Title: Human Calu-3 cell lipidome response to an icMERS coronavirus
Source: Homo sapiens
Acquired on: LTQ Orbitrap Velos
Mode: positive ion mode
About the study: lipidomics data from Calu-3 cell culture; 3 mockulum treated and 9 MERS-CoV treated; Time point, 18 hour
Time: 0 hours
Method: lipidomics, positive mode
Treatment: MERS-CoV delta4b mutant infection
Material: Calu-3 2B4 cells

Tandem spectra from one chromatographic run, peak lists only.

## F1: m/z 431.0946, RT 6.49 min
strong, above 50% of base peak	274.0986
medium, 10-50%	98.9839 181.0647 257.0959 273.0910 275.1021 431.0943
weak, below 10%	180.0570 383.2170 384.2234

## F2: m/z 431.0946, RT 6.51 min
strong, above 50% of base peak	318.9572 320.9598
medium, 10-50%	274.2531 281.1995 311.2708 343.2009 371.3306 383.3578 384.3216 413.1500

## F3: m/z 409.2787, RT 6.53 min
strong, above 50% of base peak	392.2942
medium, 10-50%	293.2050 364.2370
weak, below 10%	292.3169 333.2682 391.3448

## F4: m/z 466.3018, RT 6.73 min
strong, above 50% of base peak	448.3347
medium, 10-50%	381.2751 408.4240 419.3187 421.2217 449.3158
weak, below 10%	336.2812 372.3323 403.3854 457.8976

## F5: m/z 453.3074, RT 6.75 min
strong, above 50% of base peak	408.2490
medium, 10-50%	292.2020 361.2353 372.2278
weak, below 10%	260.1519 332.2333 360.2284

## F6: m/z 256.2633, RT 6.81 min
strong, above 50% of base peak	238.2099 239.1044
medium, 10-50%	154.0843 155.1304 174.1595 196.1729 197.0948 210.1928 215.2319 221.2578

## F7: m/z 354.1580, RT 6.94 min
strong, above 50% of base peak	103.0687 175.1846 336.2844 337.2428
medium, 10-50%	279.9951 295.2562 298.2381 310.9017 339.3014
weak, below 10%	271.2035

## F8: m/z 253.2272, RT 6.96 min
strong, above 50% of base peak	235.0901
medium, 10-50%	148.9672 195.1130 197.0822 217.0721 225.1659
weak, below 10%	177.0659 193.0417 207.0686 236.0657

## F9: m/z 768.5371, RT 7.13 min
strong, above 50% of base peak	465.2325 485.2032
medium, 10-50%	96.9015 214.7473 259.1124 359.3687 441.4946 456.8463 574.0865 616.3719

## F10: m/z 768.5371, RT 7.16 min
strong, above 50% of base peak	393.3734 749.9612
medium, 10-50%	465.3509 485.3306 496.2501 670.5933 683.3581 709.8072 720.3275 751.2084

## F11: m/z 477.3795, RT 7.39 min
strong, above 50% of base peak	102.0405
medium, 10-50%	376.3049 377.3014 378.2799
weak, below 10%	432.1040 459.2560 460.3357

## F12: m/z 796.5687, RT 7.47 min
strong, above 50% of base peak	398.3582 711.3167
medium, 10-50%	361.3839 459.2947 571.7099 697.6353 698.7278 745.8099 764.5378 766.4601

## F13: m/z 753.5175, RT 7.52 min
strong, above 50% of base peak	376.2597 377.2622 378.2655
weak, below 10%	91.0549 164.1252 170.8806 182.0399 418.8630 733.8453 741.4652

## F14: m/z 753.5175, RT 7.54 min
strong, above 50% of base peak	376.2787 377.2857 378.2847

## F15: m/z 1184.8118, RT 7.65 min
strong, above 50% of base peak	1046.4399 1098.0441 1100.4806 1121.6918 1122.5739
medium, 10-50%	856.6232 857.7744 901.3231 902.3654 1167.5236

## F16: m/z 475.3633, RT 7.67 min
strong, above 50% of base peak	100.1119 376.2595
medium, 10-50%	475.3615

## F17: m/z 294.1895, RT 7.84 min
strong, above 50% of base peak	210.2446 276.2209
medium, 10-50%	209.2445 211.1728 235.0917 250.8305 277.2640
weak, below 10%	180.0725 194.1343 238.2048

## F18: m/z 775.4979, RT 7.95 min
strong, above 50% of base peak	398.2438 399.2708 400.2674

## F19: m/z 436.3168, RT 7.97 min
strong, above 50% of base peak	377.2621
medium, 10-50%	376.2588 378.2680 436.3138
weak, below 10%	112.0503 195.1347 276.7580 290.0014 313.2620 326.3303

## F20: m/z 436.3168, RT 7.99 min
strong, above 50% of base peak	377.3267
medium, 10-50%	323.0600 376.3112 378.3055 391.3426 418.3668 419.2865
weak, below 10%	227.1371 324.8960 393.2114

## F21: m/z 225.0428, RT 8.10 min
strong, above 50% of base peak	207.2338 209.0125
medium, 10-50%	100.1379 179.1681 197.1423
weak, below 10%	149.1591 167.1772 189.1722 207.9836 211.1237

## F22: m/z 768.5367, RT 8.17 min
strong, above 50% of base peak	376.3781 393.3711
medium, 10-50%	465.2258 485.2505 691.5234 751.6661 759.1949
weak, below 10%	234.1630 377.2572 670.6562

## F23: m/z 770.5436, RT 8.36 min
strong, above 50% of base peak	465.3111 563.7179 638.2430 713.4079 739.8843 753.4323
medium, 10-50%	375.0997 395.6603 708.5406 727.0700

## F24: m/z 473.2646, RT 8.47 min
strong, above 50% of base peak	413.1743 417.3316 455.3679 456.2097
medium, 10-50%	311.1919 374.4088 389.0766 437.5039 438.3467 467.6734

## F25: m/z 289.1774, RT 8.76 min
strong, above 50% of base peak	271.0956
medium, 10-50%	106.0585 261.0454
weak, below 10%	107.0747 148.9780 219.0986 227.2399 229.1201 231.1690 243.1455

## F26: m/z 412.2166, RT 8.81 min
strong, above 50% of base peak	412.2179
weak, below 10%	328.1594 329.1458 338.1443 394.2075

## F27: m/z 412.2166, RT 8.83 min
strong, above 50% of base peak	394.2665 395.3268
medium, 10-50%	290.2082 326.9962 338.2480 351.2222 367.3055 368.2107 376.9111 393.4421

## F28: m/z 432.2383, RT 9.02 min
strong, above 50% of base peak	321.0029 322.9463 415.3796
medium, 10-50%	210.9570 318.9970 322.0799 373.2473 387.3156
weak, below 10%	277.9933 319.7538

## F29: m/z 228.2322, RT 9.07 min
strong, above 50% of base peak	192.1365 210.1906 211.1861
medium, 10-50%	193.1318
weak, below 10%	88.0308 173.0479 175.1182 182.1550 184.1995 201.0764

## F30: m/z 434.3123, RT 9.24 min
strong, above 50% of base peak	390.2838 416.4213
medium, 10-50%	322.9572 324.9775 376.3331 417.4039
weak, below 10%	334.8070 385.3000 391.2411 425.7100

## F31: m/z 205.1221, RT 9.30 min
strong, above 50% of base peak	134.9985 148.9589 187.0591 205.1205
medium, 10-50%	83.0797 109.1076 161.0446 163.0364 177.0509
weak, below 10%	132.8999

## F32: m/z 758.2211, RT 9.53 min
strong, above 50% of base peak	149.0447 281.0509 299.0623 341.0178 359.0286
medium, 10-50%	147.0661 221.0841 225.0420 355.0692 415.0365

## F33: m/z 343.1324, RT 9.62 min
strong, above 50% of base peak	104.9774 223.0780
medium, 10-50%	221.1615 325.0952
weak, below 10%	224.1777 239.2612 283.1478 297.1845 299.2271

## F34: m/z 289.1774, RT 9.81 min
strong, above 50% of base peak	271.1323
medium, 10-50%	106.0755 149.0519 171.0784 227.1089 228.2214 233.1652 243.2059 261.1365 272.0587

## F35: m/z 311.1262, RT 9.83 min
strong, above 50% of base peak	293.2341
medium, 10-50%	142.9321 183.0614 294.2957
weak, below 10%	123.1435 169.2094 189.1414 233.2282 265.3011 283.2632

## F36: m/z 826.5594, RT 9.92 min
strong, above 50% of base peak	627.6470
medium, 10-50%	221.9747 725.6726
weak, below 10%	605.7496 641.7247 728.7478

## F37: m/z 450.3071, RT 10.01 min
strong, above 50% of base peak	392.2584
medium, 10-50%	432.2675
weak, below 10%	311.2251 316.0836 351.2792 376.3219 387.1362 390.1274 393.3112 433.1782

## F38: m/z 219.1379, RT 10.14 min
strong, above 50% of base peak	173.1472 201.1061
medium, 10-50%	135.0850 145.0919 149.1077 159.0501 163.1627 177.1671 191.1367
weak, below 10%	175.1187

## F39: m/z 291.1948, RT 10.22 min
strong, above 50% of base peak	273.2276
medium, 10-50%	123.0758 149.0583 169.0516 190.1465 207.1237 231.0812 235.1804 245.2261 274.1207

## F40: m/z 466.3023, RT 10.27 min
strong, above 50% of base peak	291.1943 337.1870
medium, 10-50%	235.1190 319.1764 375.2514
weak, below 10%	184.0729 236.1269 320.1843 421.2413

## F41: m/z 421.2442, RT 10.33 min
strong, above 50% of base peak	319.1927 376.3116
medium, 10-50%	337.1882
weak, below 10%	375.3485 421.2449

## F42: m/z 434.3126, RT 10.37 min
strong, above 50% of base peak	323.0470 350.2359
medium, 10-50%	210.9841 321.0468 324.8822 375.1011 376.3625 392.2638 416.3598 417.2292

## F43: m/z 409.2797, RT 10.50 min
strong, above 50% of base peak	391.3456
medium, 10-50%	311.2200 325.1982 336.3254 363.2578 373.3585 374.3691 392.2977
weak, below 10%	351.3328 364.3795

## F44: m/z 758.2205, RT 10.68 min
strong, above 50% of base peak	280.9818 429.0472 503.2286
medium, 10-50%	298.9657 341.0131 355.1082 415.0881 673.3611
weak, below 10%	221.0579 502.4056

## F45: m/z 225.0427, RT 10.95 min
strong, above 50% of base peak	166.9573 209.0290
medium, 10-50%	105.0333 147.0435 184.8884 207.1742 211.0082
weak, below 10%	179.1796 182.1559 207.1464

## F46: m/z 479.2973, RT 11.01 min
strong, above 50% of base peak	392.2836 461.3079
medium, 10-50%	251.1414 347.2606 367.2781 419.3324 421.1093 433.2952 434.4559 462.4454

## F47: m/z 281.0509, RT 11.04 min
strong, above 50% of base peak	281.0512
weak, below 10%	109.1013 121.1008 123.1170 245.2267 246.2311 263.1982 263.2372 264.2393 265.0224

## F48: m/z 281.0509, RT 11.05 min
strong, above 50% of base peak	263.1752
medium, 10-50%	123.0979 221.1570 245.1761 246.2331 264.2746
weak, below 10%	139.1177 165.1746 207.2170 253.3018

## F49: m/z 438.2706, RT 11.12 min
strong, above 50% of base peak	422.3598
medium, 10-50%	394.3947 421.3299
weak, below 10%	290.2947 307.0841 361.3847 377.3266 379.3075 383.3137 428.1860

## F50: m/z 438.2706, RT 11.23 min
strong, above 50% of base peak	393.2519
medium, 10-50%	392.4592 420.2431 421.1714
weak, below 10%	383.1837 403.1592

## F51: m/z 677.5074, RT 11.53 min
strong, above 50% of base peak	140.1433
medium, 10-50%	474.3908 645.4798 677.5092
weak, below 10%	335.2538 362.2664 506.3439 538.3692 556.4662 587.4380

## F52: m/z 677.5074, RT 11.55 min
strong, above 50% of base peak	538.3680 565.4744
medium, 10-50%	474.4218 572.6126 630.6450 643.6315 645.5266
weak, below 10%	473.4484 539.2672 564.7504

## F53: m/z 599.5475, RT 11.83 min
strong, above 50% of base peak	460.4169 487.4699
medium, 10-50%	461.3863 486.5116 488.4396 581.5402
weak, below 10%	140.0851 348.2972 536.5134 582.5021

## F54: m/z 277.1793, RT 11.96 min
strong, above 50% of base peak	235.1377 259.2147
medium, 10-50%	149.0032 155.0516 165.1278 201.1427 203.0610 219.1952 221.0948
weak, below 10%	217.2284

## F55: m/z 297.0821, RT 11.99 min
strong, above 50% of base peak	279.2432 281.0397
medium, 10-50%	219.1109 261.1971 280.2894
weak, below 10%	193.2116 237.2500 251.2083 255.2195 269.0926

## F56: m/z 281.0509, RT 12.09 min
strong, above 50% of base peak	263.2347
medium, 10-50%	221.2060 245.2100
weak, below 10%	123.1269 179.1993 203.1699 225.1979 235.2775 239.2290 253.3098

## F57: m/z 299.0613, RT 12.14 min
strong, above 50% of base peak	177.0960 199.0616 281.2300 283.0962
medium, 10-50%	155.0769 197.1498 225.1631 239.2164 243.2620 257.2536

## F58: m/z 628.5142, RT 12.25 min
strong, above 50% of base peak	516.4896
medium, 10-50%	489.5769 517.4858
weak, below 10%	140.1437 474.4947 490.5072 515.4584 611.5667

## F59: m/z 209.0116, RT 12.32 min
strong, above 50% of base peak	121.1011 131.0488 191.1065 191.1433 191.1793
medium, 10-50%	101.8758 126.9256 154.1203 163.1470 196.7967

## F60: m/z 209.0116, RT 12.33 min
strong, above 50% of base peak	191.1624
medium, 10-50%	125.0356 149.1717 167.0825 181.1109 192.0920
weak, below 10%	121.1342 135.1702 139.0633 165.1552

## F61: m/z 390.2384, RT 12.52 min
strong, above 50% of base peak	306.1632
medium, 10-50%	307.1228
weak, below 10%	223.0280 362.2553

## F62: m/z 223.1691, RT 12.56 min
strong, above 50% of base peak	205.1692 207.0426
medium, 10-50%	105.0329 139.1003 153.0655 165.1519 177.1372 195.1227 208.2292 208.9877

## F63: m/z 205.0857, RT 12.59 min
strong, above 50% of base peak	135.0388 163.0669 177.1684
medium, 10-50%	107.1165 108.0630 109.1098 120.9722 123.0222 129.0931 146.8294

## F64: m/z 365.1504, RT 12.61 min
strong, above 50% of base peak	365.1510
weak, below 10%	111.9250 128.9539 149.0580 208.1436 227.7846 243.0714 261.9804 307.2609 347.2579

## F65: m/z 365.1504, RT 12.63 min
strong, above 50% of base peak	347.2954
medium, 10-50%	307.3340 319.3741 323.3241
weak, below 10%	215.1966 231.1154 239.2210 277.2557 321.3996 348.4023

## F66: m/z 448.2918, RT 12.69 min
strong, above 50% of base peak	390.2331
medium, 10-50%	141.0659 290.2399 308.2323 364.2520 392.3484 413.0835 430.3124 431.0519 439.9546

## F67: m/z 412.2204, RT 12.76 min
strong, above 50% of base peak	355.1500 356.1576 412.2199
medium, 10-50%	313.1518
weak, below 10%	301.1381 369.2141

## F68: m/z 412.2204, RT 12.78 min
strong, above 50% of base peak	356.1295
medium, 10-50%	355.1118 357.1646 367.2273 369.2023 395.2723
weak, below 10%	313.2202 326.9137 394.3054 403.3900

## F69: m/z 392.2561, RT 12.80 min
strong, above 50% of base peak	308.1969 392.2516
medium, 10-50%	307.1843 374.2434
weak, below 10%	290.1826 306.1808

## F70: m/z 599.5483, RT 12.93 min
strong, above 50% of base peak	487.4789
medium, 10-50%	460.4543 486.5900 488.5685 583.5248
weak, below 10%	461.4948 541.4165 543.0682 581.2922 582.2204

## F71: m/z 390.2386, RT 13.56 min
strong, above 50% of base peak	306.1905
medium, 10-50%	307.1471
weak, below 10%	223.0574 362.2450

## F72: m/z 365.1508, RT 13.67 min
strong, above 50% of base peak	347.2281
medium, 10-50%	307.3021 348.1856
weak, below 10%	243.2692 263.1909 302.1019 319.1728 323.2519 329.1965 333.3637

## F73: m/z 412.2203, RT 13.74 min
strong, above 50% of base peak	355.1502 356.1579 412.2203
medium, 10-50%	313.1521
weak, below 10%	257.0898 369.2139

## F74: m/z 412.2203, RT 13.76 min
strong, above 50% of base peak	356.2139
medium, 10-50%	355.1841 369.2654
weak, below 10%	313.2411 357.1770

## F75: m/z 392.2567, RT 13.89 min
strong, above 50% of base peak	374.2759
medium, 10-50%	290.2047 307.1960 308.2112
weak, below 10%	289.2197 306.2149 309.2315 374.9906

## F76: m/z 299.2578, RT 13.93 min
strong, above 50% of base peak	199.0729
medium, 10-50%	98.9836 101.0960 135.0799 143.0103 187.1113 215.1060 215.1429 243.1375 271.2056

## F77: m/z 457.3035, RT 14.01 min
strong, above 50% of base peak	399.3177
medium, 10-50%	439.3669
weak, below 10%	373.0115 397.1682 398.3622 440.3515

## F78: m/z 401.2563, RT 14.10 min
strong, above 50% of base peak	301.2034
medium, 10-50%	299.1912 300.2018
weak, below 10%	199.0447 200.1165 201.0938 383.4059

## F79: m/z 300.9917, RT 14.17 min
strong, above 50% of base peak	300.9921
weak, below 10%	140.1434 149.0599 165.9774 222.0648 245.1536 246.3004 263.7322 264.2355

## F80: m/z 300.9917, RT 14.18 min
strong, above 50% of base peak	140.0371 263.9856 283.3228
medium, 10-50%	179.1297 227.2704 241.2152 245.1076 259.2790 264.9246 284.2400

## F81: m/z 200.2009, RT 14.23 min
strong, above 50% of base peak	200.2010
weak, below 10%	173.0956

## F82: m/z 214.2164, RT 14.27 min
strong, above 50% of base peak	158.0717 172.1492 196.0659 197.1359
medium, 10-50%	85.0868 113.0174 123.0855 127.1256 173.0212 179.1100

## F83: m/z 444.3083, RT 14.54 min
strong, above 50% of base peak	427.4133
medium, 10-50%	310.3451 324.3689 359.3149 381.3210 386.8888 399.3476 400.1833 426.3409 429.2002

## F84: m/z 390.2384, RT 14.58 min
strong, above 50% of base peak	306.1719
medium, 10-50%	307.1259 390.2327
weak, below 10%	223.0356 362.2417

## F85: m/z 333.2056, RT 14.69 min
strong, above 50% of base peak	183.1124 315.2646
medium, 10-50%	148.9758 189.0319 193.0181 211.1911 259.1761 275.3228 287.1782 305.2324

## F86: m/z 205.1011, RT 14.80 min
strong, above 50% of base peak	135.0789 149.1219 163.0804 200.1094 202.1414 203.0832
medium, 10-50%	109.0840 177.2065 187.1977 188.1225

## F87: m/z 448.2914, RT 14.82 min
strong, above 50% of base peak	390.2725
medium, 10-50%	289.0668 388.2219 430.3464 431.2343 432.0421 440.0369
weak, below 10%	362.4492 403.2507 429.4812

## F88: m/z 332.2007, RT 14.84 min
strong, above 50% of base peak	315.2429
medium, 10-50%	149.0724 189.0570 247.0310 255.0264 288.2036 290.3496 297.2343 304.2315 305.2226

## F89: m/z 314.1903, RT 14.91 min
strong, above 50% of base peak	296.2284 297.2625
medium, 10-50%	219.0492
weak, below 10%	229.2708 257.9334 269.2046 273.1445 279.1702 283.2133 298.2290

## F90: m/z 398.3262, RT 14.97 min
strong, above 50% of base peak	299.1167 339.3238
medium, 10-50%	85.0336 199.0808 219.1989 237.2499 255.1678 283.2437 340.2815 380.2951

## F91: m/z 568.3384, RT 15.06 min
strong, above 50% of base peak	183.9746 550.3583
medium, 10-50%	481.3095
weak, below 10%	482.3544 551.4328

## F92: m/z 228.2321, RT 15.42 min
strong, above 50% of base peak	210.2081 211.2253
medium, 10-50%	97.0259 128.1156 175.1718 193.2215
weak, below 10%	171.2119 192.2134 200.1340 201.9470

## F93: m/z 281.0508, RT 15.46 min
strong, above 50% of base peak	281.0511
weak, below 10%	95.0853 109.1011 123.1170 223.2051 245.2258 246.2297 263.2379 264.2402 265.0190

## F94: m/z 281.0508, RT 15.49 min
strong, above 50% of base peak	263.2060
medium, 10-50%	235.1682 245.1556 264.1497
weak, below 10%	123.0036 155.0660 161.0645 223.1475 224.9944 246.1896

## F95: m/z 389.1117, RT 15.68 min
strong, above 50% of base peak	371.2783
medium, 10-50%	233.2162 267.1547 372.2805
weak, below 10%	123.1331 275.2684 301.2356 329.2079 343.3960 354.7849

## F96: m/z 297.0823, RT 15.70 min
strong, above 50% of base peak	219.0553
medium, 10-50%	181.0588 205.0450 279.2874 280.9930
weak, below 10%	91.0625 140.9598 166.9894 193.0445 261.2204

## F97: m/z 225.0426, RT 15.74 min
strong, above 50% of base peak	207.1249
medium, 10-50%	111.0399 151.1759 167.1730 179.1052 189.1331 209.0991 211.1000
weak, below 10%	109.1180 165.0964

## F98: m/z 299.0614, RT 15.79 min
strong, above 50% of base peak	281.1985
medium, 10-50%	220.2306 221.1134 263.3089 271.2491 282.3083 283.1132
weak, below 10%	253.3019 257.1714 264.2983

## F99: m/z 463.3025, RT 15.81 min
strong, above 50% of base peak	463.3010
medium, 10-50%	95.0729 95.9630 103.0545 159.9709 177.1221 210.1478 303.1823 410.3626 459.1658

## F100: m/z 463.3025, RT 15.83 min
strong, above 50% of base peak	405.2723 445.3572 446.3277 454.8580
medium, 10-50%	359.3370 361.1964 376.3967 427.4184 455.4847
weak, below 10%	400.1397

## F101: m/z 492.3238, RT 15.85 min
strong, above 50% of base peak	475.3827
medium, 10-50%	405.3359 474.4171 476.0963 484.2851
weak, below 10%	380.3270 393.1868 407.2107 447.3631 460.6876

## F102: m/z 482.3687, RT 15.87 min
strong, above 50% of base peak	465.3618
medium, 10-50%	227.1168 464.5256
weak, below 10%	183.9444

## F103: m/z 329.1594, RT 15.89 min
strong, above 50% of base peak	251.1061 253.0051 273.0349 311.2579
medium, 10-50%	187.1310 207.1633 213.1371 217.1050 245.1940 269.2302

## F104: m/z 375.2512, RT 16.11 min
strong, above 50% of base peak	291.1940 375.2511
weak, below 10%	259.1440 274.1674 318.1808

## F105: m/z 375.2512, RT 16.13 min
strong, above 50% of base peak	274.1219 291.1590
medium, 10-50%	259.1357 275.1670 292.2225 317.2151 318.1621 357.2081
weak, below 10%	331.2759 358.2247

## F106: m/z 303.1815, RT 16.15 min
strong, above 50% of base peak	285.1910
medium, 10-50%	215.1172 219.1574 220.1528 247.2347 275.2026
weak, below 10%	136.9680 163.1757 245.1707 257.2953

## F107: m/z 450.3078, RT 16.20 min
strong, above 50% of base peak	405.2095
medium, 10-50%	314.3198 407.0549 432.3893 433.3349
weak, below 10%	311.2401 362.3613 369.2923 395.1361 406.2700

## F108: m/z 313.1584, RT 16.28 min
strong, above 50% of base peak	217.0709 295.0908
medium, 10-50%	91.0732 235.0954 257.1462 285.2550
weak, below 10%	149.0119 271.1511 284.2652 296.1990

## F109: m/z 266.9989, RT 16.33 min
strong, above 50% of base peak	224.9788
medium, 10-50%	169.0852 227.9256
weak, below 10%	98.9837 109.1012 123.1170 209.1888 222.7603 223.9932 237.9205

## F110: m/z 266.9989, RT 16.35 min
strong, above 50% of base peak	249.1673
medium, 10-50%	151.0674 169.1162 193.1314 209.1486 211.0461 221.1772 225.2105 231.1769
weak, below 10%	123.1168

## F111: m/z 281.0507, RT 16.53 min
strong, above 50% of base peak	263.1966
medium, 10-50%	245.2319 264.1941
weak, below 10%	109.0846 123.0690 165.0290 223.1203 235.2095 246.2613 262.2705

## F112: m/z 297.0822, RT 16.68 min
strong, above 50% of base peak	279.2451 280.9875
medium, 10-50%	219.1064 261.2937
weak, below 10%	123.0765 137.1475 151.1854 181.1777 195.2501 237.2166

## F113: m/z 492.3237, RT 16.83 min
strong, above 50% of base peak	475.3449
medium, 10-50%	380.2321 474.4238
weak, below 10%	379.3619 407.1346 435.3130 436.3658 447.3948 448.9109 484.0382

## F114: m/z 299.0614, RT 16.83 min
strong, above 50% of base peak	271.2819
medium, 10-50%	108.0725 109.1016 128.9536 195.0758 221.0879 231.0903 282.9987

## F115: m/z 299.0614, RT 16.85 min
strong, above 50% of base peak	281.3162 283.0397
medium, 10-50%	239.1929 243.2567 263.2954 264.3281 282.2209
weak, below 10%	157.1595 253.1807 257.2072

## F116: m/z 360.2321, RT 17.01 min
strong, above 50% of base peak	243.0715 256.1283 315.2761 325.0257 330.3735 342.4105 343.3122
medium, 10-50%	186.9329 301.1809 304.3531

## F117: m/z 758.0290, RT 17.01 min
strong, above 50% of base peak	184.0735 281.0509 299.0620 341.0178 355.0693 415.0361
medium, 10-50%	149.0449 221.0840 359.0278 429.0873

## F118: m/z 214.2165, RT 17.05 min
strong, above 50% of base peak	158.0043 197.1423
medium, 10-50%	124.0183 127.0992 128.0073 154.9265 170.8220 172.0434 178.9972 196.1021
